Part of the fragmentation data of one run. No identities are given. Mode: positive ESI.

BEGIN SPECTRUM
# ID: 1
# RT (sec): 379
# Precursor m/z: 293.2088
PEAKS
(293.205,100)
(277.217,13)
(119.078,13)
(91.057,10)
(173.101,9)
(243.212,9)
(223.178,9)
(177.125,8)
(127.075,7)
(203.172,6)
(223.158,5)
(161.062,4)
(210.157,4)
(264.205,3)
END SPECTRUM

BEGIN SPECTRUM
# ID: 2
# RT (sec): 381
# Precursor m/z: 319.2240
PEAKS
(319.222,100)
(301.206,32)
(317.284,20)
(317.207,19)
(151.084,14)
(187.093,13)
(194.165,12)
(145.103,12)
(135.122,10)
(253.249,10)
(303.139,10)
(303.227,9)
(271.181,8)
(164.089,7)
(167.136,7)
(169.201,3)
END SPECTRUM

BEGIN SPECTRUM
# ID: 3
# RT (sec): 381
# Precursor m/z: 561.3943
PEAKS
(561.403,100)
(499.361,13)
(299.157,12)
(217.198,12)
(301.166,11)
(472.787,10)
(163.076,10)
(177.115,10)
(287.174,10)
(166.129,9)
(316.275,9)
(303.226,9)
(424.192,9)
(453.327,9)
(133.087,9)
(480.277,8)
(259.122,8)
(434.338,8)
(421.225,8)
(464.312,8)
(158.106,8)
(181.116,8)
END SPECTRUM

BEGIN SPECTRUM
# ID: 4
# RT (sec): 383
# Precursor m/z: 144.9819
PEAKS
(144.979,100)
(121.965,88)
(123.025,6)
END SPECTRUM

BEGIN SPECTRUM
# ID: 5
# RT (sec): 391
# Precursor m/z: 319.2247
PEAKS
(319.222,100)
(285.251,4)
(161.086,3)
(151.097,3)
(301.217,3)
(303.254,2)
(287.201,2)
(317.208,1)
END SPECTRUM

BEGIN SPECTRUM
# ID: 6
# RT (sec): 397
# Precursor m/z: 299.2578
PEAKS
(299.254,100)
(235.205,33)
(279.230,19)
(285.239,18)
(282.287,17)
(113.099,17)
(139.111,16)
(207.171,16)
(264.235,15)
(245.225,13)
(234.229,13)
(253.213,13)
(297.232,13)
(282.240,13)
(283.228,13)
(149.134,12)
(173.123,12)
(258.248,12)
(263.229,11)
(119.083,11)
(153.122,11)
(163.083,11)
END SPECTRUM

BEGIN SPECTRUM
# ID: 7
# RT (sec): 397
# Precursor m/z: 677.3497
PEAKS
(677.345,100)
(557.395,10)
(558.415,4)
(597.459,4)
(239.086,2)
(287.150,2)
(325.269,2)
(598.472,1)
(133.086,1)
(674.430,1)
(575.404,1)
(675.376,1)
(576.429,1)
(265.107,1)
(337.109,1)
(291.108,1)
(488.345,1)
(469.314,1)
(657.413,1)
(239.130,1)
(658.431,1)
(145.101,1)
END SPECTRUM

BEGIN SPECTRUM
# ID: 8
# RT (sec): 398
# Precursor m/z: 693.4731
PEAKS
(693.478,100)
(691.400,2)
(614.481,2)
(691.454,2)
(427.211,2)
(184.073,2)
(337.101,2)
(123.050,2)
(327.180,2)
(362.254,2)
(157.127,1)
(163.117,1)
(176.105,1)
(405.189,1)
(615.480,1)
(674.444,1)
(690.524,1)
(141.089,1)
(326.280,1)
(288.197,1)
(355.289,1)
(168.110,1)
END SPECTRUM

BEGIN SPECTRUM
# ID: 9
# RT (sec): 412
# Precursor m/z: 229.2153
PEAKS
(229.214,100)
(139.108,17)
(131.106,15)
(109.103,15)
(85.098,13)
(187.168,10)
(193.188,10)
(175.147,8)
(185.115,8)
END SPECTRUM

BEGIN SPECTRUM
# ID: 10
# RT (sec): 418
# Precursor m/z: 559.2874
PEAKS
(559.292,100)
(479.398,21)
(480.402,9)
(557.403,5)
(133.088,3)
(439.348,3)
(283.178,3)
(221.140,2)
(177.113,2)
(285.287,2)
(481.408,2)
(99.044,2)
(479.337,2)
(401.234,1)
(101.076,1)
(113.128,1)
(166.099,1)
(331.218,1)
(89.062,1)
(124.993,1)
(179.111,1)
(307.247,1)
END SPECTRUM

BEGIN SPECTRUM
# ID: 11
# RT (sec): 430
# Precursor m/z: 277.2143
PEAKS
(277.212,100)
(166.082,12)
(109.067,8)
(259.098,7)
(197.160,6)
(187.134,5)
END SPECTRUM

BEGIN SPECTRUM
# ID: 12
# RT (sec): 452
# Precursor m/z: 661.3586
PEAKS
(661.351,100)
(541.406,8)
(659.453,4)
(347.255,3)
(581.452,3)
(337.110,3)
(239.087,2)
(542.418,2)
(582.470,2)
(659.290,2)
(335.256,1)
(209.232,1)
(391.238,1)
(634.418,1)
(319.183,1)
(659.377,1)
(435.319,1)
(459.337,1)
(424.230,1)
(338.103,1)
(493.359,1)
(311.196,1)
END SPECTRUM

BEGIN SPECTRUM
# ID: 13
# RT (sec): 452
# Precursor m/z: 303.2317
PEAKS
(303.233,100)
(235.172,24)
(96.088,16)
(112.120,15)
(161.131,15)
(301.070,5)
(111.119,5)
(99.043,4)
END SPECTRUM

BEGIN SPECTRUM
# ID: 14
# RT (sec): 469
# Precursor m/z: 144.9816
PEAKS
(121.966,100)
(144.983,94)
(131.958,11)
(103.956,10)
(123.963,6)
END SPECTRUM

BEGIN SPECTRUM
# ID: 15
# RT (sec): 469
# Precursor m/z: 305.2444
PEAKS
(305.242,100)
(162.142,13)
(153.085,9)
(259.169,9)
(265.261,7)
END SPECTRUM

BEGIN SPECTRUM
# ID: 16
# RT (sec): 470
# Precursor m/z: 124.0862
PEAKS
(124.086,100)
(107.082,5)
END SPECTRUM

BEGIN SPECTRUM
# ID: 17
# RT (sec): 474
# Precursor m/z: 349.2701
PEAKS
(349.266,100)
(347.257,20)
(187.136,10)
(305.255,9)
(347.213,9)
(179.062,9)
(329.303,9)
(347.317,7)
END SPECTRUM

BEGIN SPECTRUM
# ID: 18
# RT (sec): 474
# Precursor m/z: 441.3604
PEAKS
(441.355,100)
(439.352,16)
(121.104,7)
(423.374,6)
(425.372,6)
(109.099,6)
(244.212,6)
(117.093,5)
(128.071,5)
(203.173,5)
(311.148,4)
(316.229,4)
(253.203,4)
(191.177,4)
(305.247,4)
(143.075,4)
(214.165,4)
(173.154,4)
(113.136,4)
(281.139,4)
(172.117,3)
(97.097,3)
END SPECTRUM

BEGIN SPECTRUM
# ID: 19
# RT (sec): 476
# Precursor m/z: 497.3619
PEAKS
(497.366,100)
(381.278,62)
(439.318,15)
(440.326,11)
(382.283,9)
(423.285,9)
(495.343,8)
(419.372,6)
(111.084,5)
(495.242,5)
(283.263,5)
(185.976,5)
(185.130,5)
(109.101,4)
(203.186,4)
(255.242,4)
(256.227,4)
(277.212,4)
(192.177,3)
(193.125,3)
(439.380,3)
(479.345,3)
END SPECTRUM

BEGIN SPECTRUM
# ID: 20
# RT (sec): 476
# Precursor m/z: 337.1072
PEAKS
(337.104,100)
(319.296,13)
(303.315,13)
(199.166,12)
(279.235,12)
(161.131,11)
(169.155,11)
(275.196,8)
(115.958,8)
(135.108,8)
(193.078,7)
(215.156,7)
(271.246,5)
(303.224,5)
(335.220,5)
(335.186,3)
END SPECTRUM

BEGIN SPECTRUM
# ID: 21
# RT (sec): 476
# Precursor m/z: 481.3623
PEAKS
(481.365,100)
(479.349,16)
(209.123,9)
(237.120,9)
(95.052,8)
(163.108,8)
(223.169,7)
(253.220,6)
(355.327,6)
(463.392,6)
(293.212,5)
(341.236,5)
(172.119,5)
(207.135,5)
(462.444,5)
(125.099,5)
(445.261,5)
(161.129,5)
(166.097,5)
(235.202,5)
(241.198,5)
(147.065,5)
END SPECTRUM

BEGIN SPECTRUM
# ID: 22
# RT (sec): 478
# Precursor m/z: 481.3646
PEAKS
(481.365,100)
(479.333,15)
(479.368,9)
(242.209,8)
(463.385,6)
(263.240,6)
(145.108,5)
(252.233,5)
(235.237,5)
(149.102,4)
(89.058,4)
(266.253,4)
(388.319,4)
(127.076,4)
(135.074,4)
(245.171,4)
(247.171,4)
(253.214,4)
(275.228,4)
(270.237,4)
(243.126,4)
(439.322,4)
END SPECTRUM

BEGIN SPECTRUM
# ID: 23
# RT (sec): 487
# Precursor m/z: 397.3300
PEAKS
(397.335,100)
(379.325,86)
(237.230,34)
(380.328,24)
(125.097,12)
(143.106,11)
(219.209,10)
(255.230,10)
(132.102,6)
(149.130,5)
(238.228,5)
(361.314,4)
(309.253,4)
(214.166,4)
(95.049,4)
(236.216,3)
(86.097,3)
(378.291,3)
(115.074,3)
(97.105,3)
(129.094,3)
(279.279,3)
END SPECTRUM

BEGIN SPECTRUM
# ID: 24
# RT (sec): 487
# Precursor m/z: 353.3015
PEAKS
(353.301,100)
(307.265,13)
(313.285,9)
(351.216,8)
(351.285,6)
(241.205,6)
(97.095,5)
(193.196,5)
(220.140,5)
(332.303,5)
(230.138,4)
(226.177,4)
(349.300,4)
(308.275,4)
(331.298,4)
(167.111,4)
(305.286,4)
(312.329,4)
(95.084,3)
(180.064,3)
(205.169,3)
(289.247,3)
END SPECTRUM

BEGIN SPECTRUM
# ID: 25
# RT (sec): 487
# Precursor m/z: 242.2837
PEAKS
(242.287,100)
(153.133,8)
(227.203,6)
END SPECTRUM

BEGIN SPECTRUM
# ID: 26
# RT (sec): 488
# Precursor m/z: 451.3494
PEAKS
(449.322,100)
(85.062,22)
(231.221,21)
(99.050,20)
(431.357,19)
(396.265,18)
(245.225,17)
(263.201,15)
(203.140,14)
(207.136,14)
(253.222,13)
(151.116,12)
(371.293,12)
(193.123,12)
(394.339,12)
(350.298,11)
(444.792,11)
(269.222,11)
(193.184,10)
(267.224,10)
(287.211,10)
(169.096,10)
END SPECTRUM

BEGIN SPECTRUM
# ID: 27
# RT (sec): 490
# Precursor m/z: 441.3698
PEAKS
(425.384,100)
(189.166,86)
(149.134,69)
(147.120,66)
(129.056,61)
(246.199,61)
(424.371,61)
(109.099,59)
(217.200,59)
(243.211,57)
(299.244,55)
(123.114,55)
(311.281,52)
(135.115,49)
(221.162,48)
(175.157,48)
(193.168,48)
(423.367,47)
(105.070,46)
(123.081,46)
(235.176,46)
(173.135,45)
END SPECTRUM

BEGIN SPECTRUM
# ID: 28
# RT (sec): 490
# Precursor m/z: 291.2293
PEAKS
(211.136,100)
(275.258,64)
(191.013,56)
(203.070,56)
END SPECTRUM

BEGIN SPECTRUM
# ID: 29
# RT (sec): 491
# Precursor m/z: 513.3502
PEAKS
(513.357,100)
(297.219,20)
(494.467,17)
(298.216,17)
(453.327,15)
(511.351,13)
(123.038,13)
(109.027,13)
(298.265,12)
(191.099,12)
(339.231,11)
(347.220,10)
(511.401,10)
(188.155,10)
(380.228,10)
(270.190,9)
(345.288,9)
(209.118,9)
(389.260,9)
(455.302,9)
(226.103,8)
(217.126,8)
END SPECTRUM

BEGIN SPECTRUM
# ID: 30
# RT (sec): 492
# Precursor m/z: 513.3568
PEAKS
(513.362,100)
(297.222,28)
(397.268,17)
(494.453,11)
(249.147,8)
(355.253,8)
(339.226,8)
(124.084,7)
(511.381,6)
(163.147,6)
(267.263,6)
(298.224,5)
(453.336,5)
(219.133,5)
(153.046,5)
(455.314,5)
(281.286,5)
(181.080,4)
(207.103,4)
(469.313,4)
(109.097,4)
(510.376,4)
END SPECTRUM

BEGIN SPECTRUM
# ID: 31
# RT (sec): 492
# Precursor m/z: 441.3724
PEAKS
(441.377,100)
(183.135,17)
(191.180,17)
(281.254,14)
(271.242,12)
(161.130,12)
(135.113,12)
(111.119,11)
(153.167,11)
(439.349,11)
(200.114,10)
(261.189,10)
(303.232,10)
(173.097,10)
(189.155,10)
(204.182,10)
(381.315,9)
(192.189,9)
(201.162,9)
(231.208,9)
(287.249,9)
(425.397,9)
END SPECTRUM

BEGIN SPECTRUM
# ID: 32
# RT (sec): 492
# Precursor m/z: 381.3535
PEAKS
(381.355,100)
(379.282,32)
(199.154,16)
(133.085,15)
(159.126,15)
(299.286,15)
(326.292,15)
(200.151,15)
(379.239,14)
(175.150,13)
(333.279,13)
(145.109,13)
(160.121,12)
(323.245,11)
(241.193,11)
(379.421,10)
(245.157,10)
(379.102,9)
(249.176,9)
(336.324,8)
(137.130,8)
(173.130,7)
END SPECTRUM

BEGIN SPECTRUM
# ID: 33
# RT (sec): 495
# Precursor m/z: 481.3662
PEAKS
(481.365,100)
(479.352,22)
(270.315,5)
(151.151,5)
(393.306,5)
(97.102,5)
(198.120,5)
(126.125,5)
(263.133,4)
(258.172,4)
(309.272,4)
(341.249,4)
(283.158,3)
(221.114,3)
(293.210,3)
(479.529,3)
(445.309,3)
(255.203,3)
(341.185,3)
(460.389,3)
(189.162,3)
(327.282,3)
END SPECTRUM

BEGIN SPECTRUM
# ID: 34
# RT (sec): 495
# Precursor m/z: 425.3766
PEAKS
(425.372,100)
(423.320,54)
(96.094,28)
(245.245,22)
(177.171,21)
(408.369,20)
(165.130,19)
(409.348,19)
(98.987,19)
(205.205,18)
(406.332,17)
(131.066,16)
(241.194,16)
(280.239,15)
(247.140,15)
(231.158,15)
(363.337,14)
(119.083,14)
(174.989,14)
(189.012,14)
(123.116,14)
(160.990,14)
END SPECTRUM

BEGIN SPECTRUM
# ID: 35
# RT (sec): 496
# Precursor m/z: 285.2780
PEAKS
(285.275,100)
(103.076,12)
(268.032,10)
(149.137,9)
(101.058,8)
(216.194,7)
(97.064,7)
(249.171,6)
(283.213,6)
(210.876,5)
(241.237,5)
END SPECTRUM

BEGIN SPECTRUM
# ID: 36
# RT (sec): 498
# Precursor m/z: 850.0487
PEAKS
(808.003,100)
(850.042,56)
(675.989,30)
(809.022,20)
(847.623,19)
(847.569,16)
(543.959,12)
(563.952,12)
(237.110,10)
(195.096,10)
(395.208,9)
(231.179,9)
(832.644,9)
(175.988,9)
(588.492,9)
(847.506,9)
(397.185,9)
(595.394,9)
(549.264,8)
(328.980,8)
(254.963,8)
(829.543,8)
END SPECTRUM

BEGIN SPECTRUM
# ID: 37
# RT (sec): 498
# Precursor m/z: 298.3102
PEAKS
(298.313,100)
(257.252,21)
(229.214,12)
(258.245,4)
(247.220,3)
(169.080,2)
(256.268,2)
(230.212,2)
(259.264,2)
(101.068,2)
(248.230,2)
(257.208,2)
(200.210,2)
(179.039,2)
(199.091,2)
(283.253,1)
(239.158,1)
(189.170,1)
(279.197,1)
(276.271,1)
(190.139,1)
(258.194,1)
END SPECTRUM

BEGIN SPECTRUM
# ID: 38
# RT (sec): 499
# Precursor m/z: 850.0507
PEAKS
(808.016,100)
(675.993,16)
(319.944,11)
(809.004,9)
(695.982,8)
(847.627,7)
(846.588,7)
(439.354,6)
(543.973,6)
(155.105,6)
(262.179,6)
(369.238,5)
(339.945,5)
(134.094,5)
(299.943,5)
(491.357,5)
(761.586,5)
(431.966,5)
(351.195,5)
(236.961,5)
(471.960,5)
(227.167,4)
END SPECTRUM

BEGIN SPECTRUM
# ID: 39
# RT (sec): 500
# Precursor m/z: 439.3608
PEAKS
(439.358,100)
(423.371,14)
(123.119,13)
(437.332,8)
(165.088,7)
(166.089,6)
(217.196,6)
(165.124,6)
(421.342,6)
(173.135,6)
(175.153,6)
(137.137,5)
(301.215,5)
(110.104,5)
(151.072,5)
(112.076,5)
(99.046,5)
(285.263,5)
(287.230,5)
(257.213,5)
(139.074,4)
(169.045,4)
END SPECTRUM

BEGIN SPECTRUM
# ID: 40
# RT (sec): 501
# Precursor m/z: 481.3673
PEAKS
(481.369,100)
(111.080,15)
(87.043,13)
(479.349,13)
(173.147,12)
(479.384,12)
(163.113,12)
(338.279,11)
(95.088,11)
(226.215,11)
(211.144,11)
(144.100,10)
(127.082,10)
(443.352,9)
(133.102,9)
(410.998,9)
(198.106,9)
(179.143,8)
(479.307,8)
(227.167,8)
(462.363,8)
(217.196,7)
END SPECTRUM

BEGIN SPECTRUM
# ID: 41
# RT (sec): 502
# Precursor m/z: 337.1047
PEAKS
(337.108,100)
(301.177,24)
(227.161,21)
(95.082,20)
(111.042,18)
(273.198,16)
(301.300,16)
(217.130,15)
(261.223,15)
(308.901,14)
(239.201,13)
(293.305,13)
(335.163,13)
(181.129,12)
(207.102,11)
(184.173,10)
(326.905,10)
(253.140,3)
END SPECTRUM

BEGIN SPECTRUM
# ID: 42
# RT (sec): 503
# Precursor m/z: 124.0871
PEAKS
(124.086,100)
(84.060,1)
END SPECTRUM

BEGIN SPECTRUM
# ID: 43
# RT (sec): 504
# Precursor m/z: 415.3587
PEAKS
(415.360,100)
(413.259,18)
(157.106,9)
(127.119,7)
(147.118,7)
(229.206,7)
(381.374,6)
(215.177,6)
(287.205,6)
(233.131,6)
(397.359,6)
(175.110,5)
(301.136,5)
(337.290,5)
(413.201,5)
(177.124,5)
(379.320,4)
(357.253,4)
(189.017,3)
(242.200,3)
(397.313,2)
END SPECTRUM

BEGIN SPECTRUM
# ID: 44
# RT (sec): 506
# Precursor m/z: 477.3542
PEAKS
(477.358,100)
(289.256,7)
(475.385,5)
(121.096,5)
(149.096,5)
(351.214,5)
(139.110,4)
(229.131,4)
(475.295,4)
(177.126,4)
(293.215,4)
(107.082,4)
(111.041,4)
(283.276,4)
(269.155,3)
(421.361,3)
(162.146,3)
(177.172,3)
(250.151,3)
(278.204,3)
(161.097,3)
(215.168,3)
END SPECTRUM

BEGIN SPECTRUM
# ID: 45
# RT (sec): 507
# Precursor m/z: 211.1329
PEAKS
(175.113,100)
(99.042,50)
(113.057,50)
(193.125,48)
(95.087,43)
(101.058,29)
(149.058,23)
(169.136,18)
(114.058,13)
(169.203,10)
END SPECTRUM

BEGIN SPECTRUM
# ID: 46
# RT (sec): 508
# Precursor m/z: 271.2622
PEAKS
(271.266,100)
(243.234,72)
(261.240,17)
(244.239,12)
(149.133,7)
(103.075,5)
(95.083,4)
(144.110,4)
(243.187,4)
(262.243,4)
(122.084,3)
(167.144,3)
(109.103,3)
(131.099,3)
(262.282,3)
(124.085,3)
(171.143,3)
(81.068,3)
(156.147,3)
(163.145,3)
(153.128,3)
(247.232,3)
END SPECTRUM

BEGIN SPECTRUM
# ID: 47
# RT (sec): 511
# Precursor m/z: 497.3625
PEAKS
(497.361,100)
(495.308,29)
(249.149,18)
(495.361,18)
(355.254,15)
(211.096,14)
(195.091,14)
(331.221,13)
(244.226,13)
(113.058,12)
(297.208,12)
(160.084,11)
(438.361,10)
(109.063,10)
(305.171,10)
(220.149,9)
(114.063,9)
(211.124,9)
(224.141,8)
(495.409,8)
(107.081,8)
(254.241,8)
END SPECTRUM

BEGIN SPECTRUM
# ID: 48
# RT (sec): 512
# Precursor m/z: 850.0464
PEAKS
(808.008,100)
(850.046,39)
(675.989,28)
(809.011,27)
(847.568,13)
(94.065,10)
(289.143,8)
(655.978,8)
(443.346,8)
(96.095,7)
(319.931,7)
(506.326,7)
(231.105,7)
(125.090,7)
(846.595,7)
(208.137,7)
(258.963,6)
(563.970,6)
(574.016,6)
(695.982,6)
(838.440,6)
(173.100,6)
END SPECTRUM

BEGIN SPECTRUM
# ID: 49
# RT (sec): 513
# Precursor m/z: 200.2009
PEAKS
(141.936,100)
(183.135,89)
(165.916,21)
END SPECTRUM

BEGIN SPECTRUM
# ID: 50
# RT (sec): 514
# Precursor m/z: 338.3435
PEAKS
(131.073,100)
(299.168,78)
(111.119,76)
(301.220,75)
(221.113,74)
(282.270,74)
(319.229,74)
(284.299,68)
(237.182,59)
(336.185,59)
(164.146,58)
(227.217,49)
(321.320,49)
(205.182,46)
(213.159,40)
(303.300,39)
(297.135,32)
END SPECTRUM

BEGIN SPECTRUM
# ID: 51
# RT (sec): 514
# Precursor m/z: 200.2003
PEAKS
(200.198,100)
(188.530,5)
END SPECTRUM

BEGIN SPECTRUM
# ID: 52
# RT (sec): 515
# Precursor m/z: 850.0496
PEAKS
(807.999,100)
(850.052,37)
(808.988,13)
(431.948,6)
(675.971,6)
(543.970,6)
(299.931,5)
(563.958,5)
(471.953,5)
(250.913,4)
(319.941,4)
(411.934,4)
(248.916,4)
(432.931,4)
(245.935,3)
(655.972,3)
(383.951,3)
(317.940,3)
(695.995,3)
(227.940,3)
(297.940,3)
(847.553,3)
END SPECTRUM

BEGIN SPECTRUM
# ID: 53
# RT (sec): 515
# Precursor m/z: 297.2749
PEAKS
(233.228,100)
(251.235,75)
(152.157,37)
(277.183,32)
(234.226,29)
(177.168,25)
(110.103,25)
(167.138,25)
(163.151,24)
(149.123,24)
(227.201,22)
(143.107,21)
(265.251,20)
(111.108,20)
(93.068,19)
(281.171,19)
(138.067,19)
(159.107,19)
(256.253,18)
(141.125,17)
(191.135,17)
(81.066,15)
END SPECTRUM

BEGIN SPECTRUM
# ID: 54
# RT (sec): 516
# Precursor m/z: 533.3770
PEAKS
(133.083,100)
(177.107,87)
(221.138,85)
(115.075,72)
(209.157,66)
(135.115,63)
(363.184,61)
(280.260,55)
(118.097,53)
(283.178,52)
(100.046,49)
(117.091,49)
(115.112,43)
(263.234,42)
(531.377,40)
(260.239,39)
(531.430,38)
(530.390,38)
(295.234,37)
(224.142,36)
(125.096,35)
(248.246,35)
END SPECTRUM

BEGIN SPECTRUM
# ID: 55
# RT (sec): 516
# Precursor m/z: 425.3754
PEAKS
(425.371,100)
(123.115,33)
(407.363,27)
(203.181,24)
(93.068,23)
(175.149,23)
(205.192,22)
(139.113,22)
(191.180,20)
(227.215,20)
(408.372,20)
(257.225,18)
(204.185,16)
(149.133,16)
(257.245,16)
(122.105,16)
(247.204,15)
(206.200,15)
(239.226,15)
(161.137,14)
(337.275,14)
(110.103,14)
END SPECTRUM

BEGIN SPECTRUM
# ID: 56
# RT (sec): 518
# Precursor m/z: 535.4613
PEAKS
(533.382,100)
(282.277,28)
(280.262,18)
(199.096,11)
(231.170,11)
(278.187,11)
(299.314,10)
(326.316,10)
(516.505,10)
(210.115,9)
(319.297,9)
(324.281,9)
(249.191,9)
(341.334,9)
(239.158,9)
(283.186,8)
(298.279,8)
(419.236,8)
(209.123,8)
(240.140,8)
(296.260,8)
(278.250,8)
END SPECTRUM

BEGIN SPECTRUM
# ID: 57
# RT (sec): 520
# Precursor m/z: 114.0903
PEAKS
(114.092,100)
(114.058,17)
END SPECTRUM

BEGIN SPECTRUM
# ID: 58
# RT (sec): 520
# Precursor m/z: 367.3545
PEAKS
(367.350,100)
(321.310,92)
(365.129,74)
(97.099,47)
(91.047,35)
(265.246,35)
(164.147,32)
(185.194,30)
(105.069,30)
(147.116,29)
(175.143,29)
(143.109,28)
(119.084,28)
(223.204,26)
(327.305,26)
(229.193,24)
(213.161,23)
(98.982,22)
(171.135,22)
(297.272,22)
(125.133,21)
(193.118,20)
END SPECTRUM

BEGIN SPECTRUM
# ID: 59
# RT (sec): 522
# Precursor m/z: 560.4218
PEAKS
(117.090,100)
(173.152,81)
(115.110,64)
(175.131,62)
(233.173,53)
(291.213,21)
(349.259,14)
(231.192,13)
(176.136,11)
(174.156,10)
(101.094,9)
(115.075,9)
(407.297,6)
(116.113,5)
(234.176,5)
(118.092,5)
(157.120,4)
(173.117,4)
(465.332,4)
(292.221,4)
(425.312,4)
(409.327,3)
END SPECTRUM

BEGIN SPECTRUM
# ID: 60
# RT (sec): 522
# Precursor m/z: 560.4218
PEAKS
(117.090,100)
(175.131,97)
(115.111,73)
(173.152,69)
(233.174,46)
(291.217,28)
(176.134,14)
(349.254,11)
(115.075,10)
(116.115,9)
(234.174,8)
(118.093,8)
(174.157,7)
(231.194,7)
(350.261,7)
(99.082,7)
(367.273,6)
(407.294,6)
(465.335,5)
(231.155,5)
(541.381,5)
(157.122,4)
END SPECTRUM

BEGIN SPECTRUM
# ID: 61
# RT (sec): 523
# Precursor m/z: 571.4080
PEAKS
(173.153,100)
(115.111,84)
(117.090,51)
(175.134,38)
(231.197,34)
(233.174,24)
(81.031,16)
(249.203,14)
(174.156,14)
(543.392,11)
(408.309,11)
(487.333,9)
(371.241,9)
(429.276,8)
(101.093,8)
(445.317,7)
(347.277,7)
(369.261,7)
(485.342,7)
(289.244,7)
(427.303,6)
(311.221,6)
END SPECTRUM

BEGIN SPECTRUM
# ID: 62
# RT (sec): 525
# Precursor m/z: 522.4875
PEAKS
(195.137,100)
(266.248,77)
(280.267,68)
(284.256,59)
(175.134,58)
(186.106,55)
(268.267,53)
(249.986,50)
(287.116,47)
(153.090,44)
(381.297,43)
(193.106,42)
(247.157,40)
(185.080,39)
(137.134,38)
(267.243,38)
(505.375,37)
(519.363,37)
(504.483,36)
(142.169,35)
(242.240,34)
(199.169,34)
END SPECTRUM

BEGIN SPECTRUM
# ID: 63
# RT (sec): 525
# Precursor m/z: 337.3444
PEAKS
(97.099,100)
(280.152,90)
(175.078,57)
(321.249,54)
(173.129,48)
(321.196,34)
(291.200,19)
END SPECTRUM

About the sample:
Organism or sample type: Homo sapiens
Acquired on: maXis
Study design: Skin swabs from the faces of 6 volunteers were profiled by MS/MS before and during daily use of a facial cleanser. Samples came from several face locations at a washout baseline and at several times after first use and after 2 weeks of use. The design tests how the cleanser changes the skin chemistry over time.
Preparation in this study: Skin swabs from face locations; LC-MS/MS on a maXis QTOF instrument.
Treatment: Colgate facial cleanser
Material: facial skin swab
Time: day 14, 24 hours after use
Title: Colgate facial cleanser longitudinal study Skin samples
